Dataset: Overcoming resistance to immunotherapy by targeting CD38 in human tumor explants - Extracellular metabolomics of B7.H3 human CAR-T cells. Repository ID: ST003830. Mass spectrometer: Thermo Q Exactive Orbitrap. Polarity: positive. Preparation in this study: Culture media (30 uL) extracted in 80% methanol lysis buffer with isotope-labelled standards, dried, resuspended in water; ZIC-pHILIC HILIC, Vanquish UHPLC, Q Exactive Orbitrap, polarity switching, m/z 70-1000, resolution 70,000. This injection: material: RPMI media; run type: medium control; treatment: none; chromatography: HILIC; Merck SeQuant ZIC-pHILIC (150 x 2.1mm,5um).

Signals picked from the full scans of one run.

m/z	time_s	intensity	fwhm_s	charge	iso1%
174.085	458	8.0e6	13	-	-
118.065	458	7.3e6	14	1	9
170.093	460	1.0e8	15	1	8
263.076	460	1.6e7	21	-	-
229.155	460	1.3e7	15	1	14
145.100	460	8.8e6	10	-	-
121.065	460	4.1e6	13	1	10
128.071	461	4.8e6	14	1	6
146.081	462	3.2e7	12	1	6
104.071	464	4.4e6	14	-	-
202.119	464	4.1e6	18	1	14
189.087	465	5.2e6	13	1	10
148.043	470	7.3e6	12	1	6
162.113	471	4.7e8	13	1	8
344.134	471	3.4e7	24	1	17
160.134	471	1.0e7	13	1	8
326.124	471	8.3e6	25	1	16
219.098	472	6.6e6	14	1	9
104.071	473	5.5e6	9	-	-
146.118	475	3.1e7	13	1	8
263.124	476	6.0e7	14	1	11
233.113	476	6.9e6	15	1	10
134.081	476	3.9e6	15	-	-
144.102	477	2.2e7	13	1	8
217.082	477	7.7e6	26	-	-
390.106	480	6.8e6	14	-	-
276.144	480	3.8e6	12	1	14
180.087	481	7.0e6	16	1	7
407.076	481	5.7e6	13	1	18
175.108	483	1.8e8	15	1	8
391.102	483	2.5e7	14	1	15
386.147	483	1.4e7	14	1	14
203.053	483	7.0e6	13	1	8
171.113	483	7.0e6	70	1	9
195.038	483	3.9e6	12	1	7
112.076	483	3.7e6	15	1	7
274.104	484	3.1e7	16	1	11
279.101	484	4.6e6	9	1	11
118.086	485	1.1e7	13	-	-
104.071	486	1.9e7	15	1	5
148.097	487	1.6e7	16	1	7
297.094	487	1.1e7	10	1	11
130.086	487	4.2e6	14	1	8
229.082	491	4.3e6	12	1	9
74.097	491	4.2e6	18	-	-
192.087	492	3.8e6	9	1	9
249.108	494	2.0e7	9	1	12
328.106	494	1.6e7	10	1	12
159.077	494	5.0e6	13	1	7
118.086	495	1.2e7	5	-	-
202.083	495	8.5e6	14	1	7
256.082	495	4.4e6	18	1	11
232.082	496	5.0e6	12	1	11
274.092	498	1.7e7	15	1	13
166.053	499	2.5e8	14	1	5
149.027	499	2.8e7	13	1	6
188.035	500	1.0e7	10	1	6
172.067	501	9.7e6	13	-	-
314.085	501	8.1e6	16	-	-
118.086	502	9.9e6	25	-	-
247.129	502	7.2e6	12	1	11
230.114	506	2.1e7	13	1	10
214.071	507	1.5e7	9	1	9
187.072	507	7.8e6	9	1	6
203.067	507	7.3e6	10	1	8
168.077	508	1.7e7	11	1	8
90.055	508	6.2e6	12	-	-
174.088	509	2.9e7	13	1	7
205.068	509	1.4e7	16	-	-
259.093	509	9.2e6	10	1	10
259.140	509	9.1e6	13	1	11
132.066	509	5.7e6	11	1	6
256.093	509	4.1e6	13	-	-
247.140	511	1.2e7	13	1	11
244.082	512	5.3e7	9	1	10
155.045	512	2.0e7	9	1	7
229.118	512	1.7e7	55	1	10
217.082	512	1.0e7	8	1	7
148.097	512	8.7e6	9	1	7
104.071	512	7.9e6	18	-	-
189.087	512	5.3e6	11	1	11
247.093	512	3.7e6	17	-	-
194.103	514	8.8e7	16	1	7
212.095	514	8.2e7	11	1	8
176.092	514	4.6e7	14	1	8
132.102	514	1.6e7	75	-	-
178.071	514	4.4e6	11	-	-
134.081	514	3.9e6	8	-	-
162.076	515	2.6e7	21	1	6
180.087	515	1.7e7	21	1	7
282.118	516	4.7e7	8	1	11
264.108	516	2.6e7	9	-	-
342.120	516	8.2e6	7	1	14
203.053	516	4.8e6	6	-	-
205.119	516	4.7e6	10	1	7
246.097	516	4.5e6	8	1	9
219.098	517	8.6e6	14	1	8
302.071	518	7.6e6	10	1	7
386.147	519	2.2e7	11	1	14
319.077	519	5.0e6	11	1	15
385.150	519	5.0e6	13	-	-
202.035	521	3.9e6	13	1	9
294.118	522	1.1e7	11	1	11
276.108	522	4.7e6	14	1	12
130.050	525	1.4e7	9	-	-
200.165	525	5.1e6	10	1	14
104.107	526	3.7e8	6	-	-
156.077	526	1.7e8	3	1	6
158.118	526	7.1e6	10	1	10
132.077	527	2.1e8	5	-	-
144.102	527	4.2e6	11	-	-
713.067	529	1.7e7	19	1	9
711.070	529	1.5e7	19	1	10
717.062	529	8.4e6	19	-	-
709.073	529	7.5e6	19	-	-
499.058	529	4.4e6	19	-	-
444.057	529	4.4e6	18	-	-
497.061	529	3.8e6	19	-	-
90.055	530	1.2e7	6	-	-
104.103	530	5.1e6	9	-	-
132.077	531	8.6e8	8	-	-
132.066	531	6.4e8	5	-	-
130.050	531	1.6e7	11	1	6
74.060	531	1.4e7	11	-	-
156.077	532	9.1e8	15	1	7
120.066	532	1.8e8	11	1	4
110.071	532	1.5e8	15	1	6
102.055	532	2.6e7	9	-	-
157.074	532	9.3e6	16	1	9
340.047	532	4.1e6	21	-	-
104.107	533	1.0e9	9	1	0
105.110	533	6.1e7	13	1	3
446.054	533	5.9e6	16	-	-
338.050	533	5.3e6	19	-	-
164.085	533	3.8e6	17	-	-
157.080	534	5.8e7	9	1	2
125.076	534	8.8e6	10	-	-
258.110	535	1.4e8	11	1	8
165.088	535	8.2e7	18	-	-
146.081	535	1.3e7	21	-	-
178.059	535	8.9e6	10	1	10
292.156	535	6.0e6	16	1	13
156.084	535	5.5e6	14	-	-
132.066	537	1.1e9	11	1	5
132.076	537	9.0e8	8	1	0
86.060	537	4.0e7	9	1	4
133.080	537	3.8e7	11	1	2
114.055	537	1.9e7	14	1	6
441.163	537	1.8e7	15	1	22
118.079	537	1.6e7	13	-	-
114.066	537	1.4e7	13	1	6
133.074	537	1.1e7	10	-	-
104.111	537	6.1e6	7	-	-
265.112	538	7.7e7	14	1	13
122.071	538	2.5e7	14	1	9
144.048	538	1.0e7	15	-	-
111.055	538	9.1e6	14	1	11
144.066	538	7.4e6	29	-	-
128.071	538	5.2e6	37	-	-
158.081	538	4.6e6	24	-	-
90.055	539	4.9e7	7	-	-
318.130	539	4.5e6	19	-	-
94.062	540	4.8e6	5	-	-
133.074	540	4.6e6	7	-	-
129.066	541	8.9e7	11	1	6
132.061	541	6.7e6	14	-	-
83.060	541	5.1e6	32	-	-
309.129	543	6.1e7	10	1	11
217.130	543	1.3e7	13	1	9
164.092	543	7.3e6	14	1	8
211.119	543	5.0e6	21	-	-
291.119	545	7.3e6	10	1	11
273.108	545	4.2e6	10	-	-
195.106	545	3.8e6	13	1	14
176.092	546	4.1e7	13	1	7
407.076	546	6.3e6	14	1	15
104.107	547	8.1e7	13	-	-
203.053	547	1.5e7	9	1	6
198.098	547	9.4e6	34	1	8
297.057	548	4.2e7	8	1	10
391.102	548	3.5e7	13	1	15
390.106	548	8.7e6	13	-	-
386.147	549	2.2e7	16	1	12
385.150	549	5.4e6	15	-	-
307.026	549	4.7e6	8	1	8
84.045	550	2.4e7	5	-	-
146.093	553	3.5e7	10	1	6
229.118	554	3.9e7	10	1	11
169.059	554	3.5e7	14	1	6
249.108	554	5.4e6	37	1	9
131.053	555	6.0e7	7	1	14
101.071	555	1.7e7	3	-	-
151.048	555	5.4e6	14	-	-
147.070	556	1.2e7	9	-	-
130.045	556	9.8e6	9	-	-
177.124	557	4.1e6	13	-	-
147.069	557	4.1e6	17	-	-
84.045	558	7.5e7	8	1	5
147.077	559	1.6e9	14	1	0
130.050	559	1.3e9	14	1	5
